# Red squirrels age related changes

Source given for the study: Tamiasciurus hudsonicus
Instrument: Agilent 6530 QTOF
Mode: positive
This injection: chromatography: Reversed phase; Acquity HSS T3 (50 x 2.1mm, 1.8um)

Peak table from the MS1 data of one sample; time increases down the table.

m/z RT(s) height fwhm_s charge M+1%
839.061 1504 5.3e3 5 2 92
838.571 1504 5.2e3 5 - -
361.168 1504 5.1e3 5 1 20
829.572 1505 1.3e4 5 2 100
718.574 1505 1.4e4 5 1 50
818.071 1506 8.2e3 7 - -
826.560 1506 4.2e3 7 2 96
821.606 1506 4.0e3 4 - -
827.058 1507 3.4e3 7 2 115
744.557 1511 2.0e4 4 1 47
805.572 1511 1.9e4 6 2 103
797.584 1511 3.7e3 6 2 78
506.361 1512 1.4e4 8 1 30
814.563 1512 7.9e3 6 2 93
337.168 1512 7.6e3 6 1 18
421.765 1512 6.8e3 7 2 51
821.623 1512 5.3e3 4 - -
420.762 1512 3.9e3 8 2 58
422.763 1512 3.3e3 8 2 44
807.575 1512 3.1e3 9 2 60
434.276 1513 4.8e3 8 2 69
833.588 1513 1.6e4 8 - -
831.627 1514 8.9e3 8 - -
870.558 1514 3.3e3 11 1 63
782.584 1514 1.1e4 9 1 55
839.610 1514 6.1e3 5 - -
834.085 1514 4.4e3 7 1 55
742.572 1515 1.5e4 5 1 44
437.785 1515 9.5e3 5 2 54
771.632 1515 9.3e3 8 1 57
830.586 1515 5.0e3 5 2 99
804.582 1515 4.4e3 12 - -
793.607 1515 4.6e3 10 - -
379.772 1515 3.0e3 5 - -
424.782 1516 3.8e3 5 - -
766.570 1516 2.2e4 6 1 48
391.770 1516 3.9e3 6 2 59
816.587 1517 1.2e4 7 1 65
406.778 1517 4.0e3 6 2 54
758.578 1518 6.5e3 13 - -
752.560 1518 7.7e3 6 1 46
702.544 1518 6.3e3 5 1 56
759.599 1518 4.3e3 6 - -
724.526 1518 3.3e3 6 1 54
429.373 1519 6.7e3 7 1 38
780.563 1519 5.3e3 10 - -
866.547 1519 4.9e3 9 1 51
876.567 1519 3.8e3 6 - -
785.631 1519 3.3e3 3 - -
818.604 1520 2.3e4 13 - -
842.601 1520 6.8e3 7 1 58
821.621 1520 6.6e3 6 - -
669.560 1521 2.2e4 5 1 51
695.575 1521 1.5e4 5 1 55
369.353 1521 1.4e4 7 1 29
671.574 1521 1.3e4 5 1 46
905.758 1521 1.2e4 5 1 66
907.770 1521 8.7e3 5 1 56
840.588 1521 8.2e3 6 1 53
927.743 1521 5.1e3 5 1 68
709.555 1521 4.9e3 5 1 64
909.740 1521 4.0e3 6 1 54
879.739 1521 3.7e3 5 1 63
893.726 1521 3.1e3 4 1 71
613.482 1521 2.1e4 4 1 42
819.621 1521 1.8e4 5 - -
685.557 1521 6.1e3 5 1 50
929.759 1521 5.6e3 5 1 62
142.990 1521 5.2e3 268 - -
824.610 1521 3.9e3 7 - -
98.962 1521 3.0e3 269 - -
99.969 1522 1.5e4 269 - -
126.986 1522 4.0e3 38 - -
603.302 1522 3.8e3 6 1 46
822.610 1522 3.7e3 4 - -
663.496 1522 1.1e4 4 1 46
563.465 1523 5.7e3 5 1 37
892.563 1523 4.8e3 4 1 66
392.780 1524 5.3e3 6 - -
799.083 1524 3.1e3 7 - -
840.579 1525 5.4e3 6 2 80
447.281 1525 3.3e3 9 2 68
831.587 1525 1.1e4 5 2 100
363.183 1525 5.8e3 6 1 28
833.086 1525 4.0e3 6 - -
896.567 1525 3.4e3 9 1 57
447.286 1525 3.1e3 8 2 73
506.362 1526 1.0e4 7 1 31
798.629 1526 8.2e3 4 - -
434.772 1526 5.1e3 6 2 61
805.096 1526 4.9e3 6 2 106
808.101 1526 3.7e3 8 1 61
433.772 1526 3.1e3 6 - -
823.594 1526 3.4e3 6 2 80
437.785 1527 4.0e3 6 2 61
858.600 1528 2.1e4 6 1 56
416.780 1528 3.4e3 5 2 54
839.612 1528 3.2e3 8 - -
399.296 1529 1.1e4 10 2 49
854.569 1529 3.2e3 8 - -
617.514 1530 3.3e3 6 1 40
395.757 1531 8.6e3 5 2 50
847.593 1531 3.1e3 2 - -
824.618 1531 6.9e3 7 1 54
846.611 1532 5.5e3 11 - -
708.516 1532 3.4e3 5 - -
664.468 1532 3.4e3 5 1 29
685.438 1532 1.3e4 5 1 48
842.601 1532 1.1e4 10 1 65
736.542 1532 5.6e3 6 1 54
821.621 1533 9.8e3 12 - -
400.778 1533 4.3e3 4 2 59
404.778 1533 3.1e3 6 2 54
792.588 1534 2.3e4 6 1 56
830.641 1534 5.3e3 5 1 72
685.544 1534 5.4e3 6 - -
672.576 1534 3.7e3 10 1 43
537.395 1535 4.8e3 5 1 39
750.541 1535 1.2e4 5 1 51
670.562 1535 5.7e3 9 - -
862.623 1535 3.4e3 5 1 63
806.581 1535 3.0e3 10 - -
800.612 1536 1.4e4 7 1 55
695.573 1536 8.9e3 9 - -
603.302 1536 3.2e3 11 - -
383.756 1536 3.2e3 5 - -
917.719 1536 3.2e3 9 1 73
907.768 1536 6.3e3 8 1 59
413.284 1536 4.1e3 4 - -
185.988 1536 3.0e3 18 - -
822.624 1537 2.3e4 7 - -
905.755 1537 7.5e3 10 1 66
413.275 1537 4.0e3 9 - -
774.594 1537 3.9e3 3 - -
709.551 1537 3.8e3 7 - -
927.739 1537 4.9e3 9 1 71
929.754 1537 4.8e3 9 1 58
696.578 1537 4.6e3 10 - -
844.617 1538 1.3e4 6 1 56
669.558 1538 1.1e4 10 - -
893.722 1538 9.5e3 7 1 59
671.572 1538 7.9e3 10 - -
549.488 1538 7.1e3 5 - -
909.549 1538 4.0e3 17 - -
584.526 1538 3.0e3 4 - -
685.554 1538 6.0e3 6 1 58
780.565 1538 4.2e3 14 - -
853.721 1538 3.0e3 8 - -
778.576 1540 8.4e3 6 1 53
605.315 1540 7.6e3 5 1 44
426.775 1540 4.7e3 5 2 64
417.788 1540 1.1e4 5 2 55
799.632 1540 4.6e3 4 - -
869.596 1540 3.4e3 4 - -
880.573 1541 6.0e3 12 1 64
421.290 1542 7.5e3 6 2 65
804.618 1542 4.0e3 4 2 79
805.119 1542 3.3e3 6 2 86
776.563 1542 3.0e3 7 1 49
412.304 1542 1.9e4 11 2 50
754.575 1542 5.6e3 6 1 48
812.095 1542 4.7e3 5 - -
815.093 1542 4.3e3 7 2 100
878.580 1542 3.0e3 4 - -
809.107 1543 6.8e3 6 1 69
422.287 1543 4.3e3 8 2 54
806.107 1543 7.6e3 6 2 109
816.582 1544 4.6e3 5 2 84
841.610 1544 3.0e3 7 - -
808.091 1544 1.0e4 6 - -
405.793 1544 3.0e3 5 - -
772.622 1545 2.3e4 6 1 56
506.362 1545 1.2e4 7 1 37
339.183 1545 5.8e3 7 1 23
746.572 1545 5.6e3 6 1 57
872.579 1545 3.3e3 6 1 60
890.545 1545 3.2e3 11 1 52
878.588 1545 3.0e3 5 1 60
438.793 1546 5.1e3 5 2 55
836.105 1546 3.3e3 10 1 47
929.550 1546 3.0e3 9 1 80
619.294 1546 9.4e3 9 1 43
819.111 1547 5.5e3 6 1 69
822.120 1547 4.9e3 7 1 69
828.604 1547 3.3e3 9 2 79
435.296 1549 8.1e3 7 2 53
433.298 1549 4.0e3 7 2 52
434.298 1549 1.4e4 6 2 56
830.637 1549 9.5e3 5 2 112
832.135 1549 3.2e3 6 - -
430.796 1550 5.2e3 7 1 25
895.626 1550 3.8e3 5 - -
822.636 1550 2.3e4 8 1 53
906.591 1550 1.2e4 7 1 72
896.609 1550 3.2e3 6 1 58
844.620 1551 1.5e4 8 1 55
836.646 1551 8.7e3 4 - -
909.563 1552 4.3e3 5 - -
891.619 1552 3.9e3 3 1 80
639.499 1553 7.6e3 5 1 43
780.567 1553 3.5e3 18 - -
783.618 1553 3.4e3 7 1 79
761.643 1554 4.9e3 8 1 57
821.631 1554 4.7e3 10 - -
868.602 1554 4.8e3 6 1 67
819.636 1554 4.7e3 5 - -
754.575 1554 4.6e3 8 1 52
831.690 1555 5.9e3 5 - -
685.555 1555 1.3e4 10 1 50
854.721 1555 4.4e3 9 - -
778.576 1555 3.3e3 6 1 57
909.551 1556 5.6e3 35 - -
905.758 1556 9.7e3 35 - -
797.651 1556 9.4e3 13 - -
689.518 1556 6.9e3 4 1 51
817.650 1556 5.0e3 13 - -
760.594 1556 3.6e3 19 - -
638.572 1557 7.3e3 6 - -
935.743 1557 5.9e3 16 - -
872.658 1557 3.0e3 2 1 65
610.542 1557 2.1e4 5 1 42
908.768 1557 6.2e3 9 - -
313.274 1557 4.9e3 5 - -
316.236 1557 4.4e3 6 2 46
627.535 1557 4.2e3 41 - -
624.558 1557 3.5e3 6 1 50
631.470 1557 3.1e3 6 1 46
688.436 1557 3.1e3 5 - -
575.505 1558 2.0e4 5 1 43
796.636 1558 1.5e4 9 - -
406.304 1559 5.0e3 9 2 52
925.716 1560 5.3e3 6 1 66
426.794 1560 5.0e3 8 2 62
910.552 1561 3.5e3 32 1 50
864.645 1561 3.2e3 11 1 73
214.988 1562 3.0e3 139 - -
761.580 1562 3.3e3 15 1 50
936.750 1563 3.9e3 23 - -
186.982 1563 1.5e4 269 - -
419.310 1564 6.9e3 6 2 62
101.965 1565 6.1e3 269 - -
660.555 1565 3.8e3 7 1 62
820.623 1565 8.0e3 7 - -
848.657 1566 1.8e4 8 1 62
798.642 1566 1.3e4 9 - -
870.638 1566 8.4e3 7 1 62
140.995 1568 1.2e4 269 - -
906.760 1568 6.2e3 35 - -
174.957 1568 8.3e3 47 - -
784.659 1568 5.2e3 5 - -
785.658 1568 4.5e3 8 - -
702.555 1569 3.2e3 12 - -
880.742 1569 3.1e3 6 - -
145.955 1569 1.7e4 269 - -
727.565 1569 1.4e4 19 1 56
853.722 1569 7.8e3 34 - -
603.509 1570 1.1e4 6 1 44
825.675 1570 8.1e3 7 1 48
847.664 1570 3.6e3 14 - -
701.550 1571 6.6e3 26 1 49
897.743 1571 5.2e3 30 1 64
854.728 1571 4.9e3 22 - -
891.714 1571 3.9e3 23 - -
787.646 1571 3.7e3 9 - -
851.705 1571 3.6e3 19 - -
760.587 1571 3.1e3 14 - -
619.529 1572 6.9e3 5 1 43
665.574 1572 6.5e3 4 - -
329.242 1572 5.9e3 6 2 43
138.972 1572 4.3e3 238 - -
657.485 1572 3.6e3 7 1 51
951.739 1572 3.3e3 10 - -
601.520 1572 2.2e4 6 1 41
664.589 1572 1.1e4 6 - -
173.961 1572 7.6e3 269 - -
773.634 1572 4.9e3 8 - -
699.476 1572 3.9e3 6 1 54
714.453 1572 3.7e3 6 - -
748.624 1573 7.3e3 6 - -
650.573 1573 4.3e3 6 1 53
933.748 1573 4.1e3 27 - -
909.727 1574 1.6e4 7 1 59
772.621 1574 8.2e3 7 - -
770.607 1574 4.0e3 6 1 48
824.649 1575 8.3e3 11 - -
794.607 1575 4.1e3 7 - -
802.650 1575 4.7e3 9 - -
846.638 1575 3.7e3 7 - -
419.312 1576 9.0e3 7 2 53
895.597 1576 4.1e3 4 - -
810.661 1576 7.2e3 5 - -
730.578 1576 5.8e3 7 1 54
780.581 1576 4.2e3 8 1 55
809.642 1577 4.0e3 7 - -
691.534 1580 6.8e3 11 - -
922.777 1580 3.2e3 33 - -
943.739 1580 3.8e3 8 - -
910.754 1580 3.0e3 8 - -
909.765 1581 7.1e3 7 - -
413.270 1581 6.0e3 31 1 36
903.753 1581 5.2e3 27 - -
665.521 1581 4.2e3 2 - -
695.575 1581 1.6e4 11 1 51
847.671 1581 4.3e3 8 - -
74.097 1581 3.2e3 10 - -
880.739 1581 3.2e3 14 - -
671.574 1582 2.2e4 11 1 43
930.767 1582 8.4e3 34 - -
931.772 1582 8.2e3 34 1 56
825.681 1582 8.1e3 6 1 51
205.988 1582 3.4e3 185 - -
892.732 1582 3.3e3 12 - -
927.743 1583 1.8e4 33 1 66
901.729 1583 1.0e4 21 - -
877.731 1583 8.2e3 22 - -
689.576 1583 5.5e3 10 - -
923.766 1583 3.2e3 33 - -
904.781 1583 3.0e3 9 - -
907.771 1583 2.1e4 28 1 68
369.352 1583 1.6e4 35 1 37
881.755 1583 1.5e4 20 1 60
891.731 1583 4.5e3 6 - -
929.755 1584 1.4e4 34 - -
902.757 1584 6.8e3 21 - -
879.738 1584 6.1e3 9 - -
182.970 1584 6.1e3 109 - -
903.749 1584 5.9e3 4 - -
917.734 1584 4.2e3 34 - -
876.741 1584 3.5e3 3 - -
690.595 1584 3.4e3 11 - -
924.786 1584 3.2e3 25 - -
977.756 1584 3.1e3 34 1 67
875.707 1584 6.6e3 10 - -
919.737 1584 5.9e3 12 1 64
878.732 1584 4.8e3 19 - -
933.752 1584 4.3e3 5 1 58
941.721 1584 3.5e3 21 1 64
703.565 1585 1.0e4 8 1 51
629.514 1585 7.9e3 7 1 42
815.679 1585 3.0e3 6 - -
910.567 1586 3.3e3 7 1 47
169.984 1586 6.5e3 268 - -
796.623 1587 7.2e3 8 1 60
774.636 1587 5.8e3 10 1 61
867.612 1588 6.0e3 7 - -
847.651 1588 4.5e3 6 - -
862.619 1588 3.4e3 10 1 70
846.634 1589 7.4e3 8 - -
812.649 1589 7.3e3 8 - -
422.298 1589 4.5e3 7 2 51
928.589 1589 3.1e3 7 - -
806.635 1589 6.3e3 6 2 90
825.654 1589 5.2e3 9 1 45
442.810 1589 5.0e3 7 2 52
871.621 1589 4.1e3 10 - -
882.591 1590 1.4e4 8 1 71
551.503 1590 6.1e3 7 1 46
868.615 1590 4.5e3 9 1 88
877.684 1590 4.7e3 3 - -
872.611 1590 4.0e3 5 - -
909.570 1591 5.5e3 5 - -
832.659 1591 4.5e3 8 - -
883.740 1591 3.0e3 5 - -
882.753 1592 5.5e3 4 - -
844.618 1592 3.3e3 7 1 68
875.710 1592 5.2e3 3 1 63
909.763 1592 3.6e3 6 - -
822.646 1593 4.3e3 10 2 58
780.582 1594 3.9e3 7 1 56
790.656 1594 3.2e3 6 - -
819.656 1596 4.0e3 8 2 85
838.669 1596 8.7e3 9 - -
435.807 1596 7.8e3 7 - -
897.639 1596 4.7e3 7 - -
898.623 1597 3.5e3 8 - -
838.130 1597 3.0e3 8 - -
434.305 1597 3.9e3 8 2 60
435.305 1598 1.4e4 8 - -
832.653 1598 1.2e4 7 2 101
436.305 1598 8.0e3 7 2 49
841.643 1598 4.3e3 8 2 85
431.805 1598 3.7e3 9 2 64
908.607 1599 1.6e4 10 1 76
893.642 1599 5.1e3 4 - -
870.633 1601 5.2e3 5 - -
848.654 1602 5.6e3 6 1 60
820.665 1603 1.1e4 6 1 54
935.754 1603 3.0e3 11 - -
929.758 1604 1.1e4 40 - -
927.743 1604 1.1e4 13 1 72
891.733 1604 4.0e3 15 - -
668.594 1604 1.6e4 6 - -
669.574 1604 1.3e4 9 - -
159.982 1604 6.2e3 268 - -
893.718 1605 1.0e4 15 - -
795.647 1605 6.5e3 12 - -
905.757 1605 5.9e3 13 - -
848.658 1605 4.5e3 10 - -
959.736 1605 3.1e3 33 1 78
646.612 1605 3.9e3 7 1 50
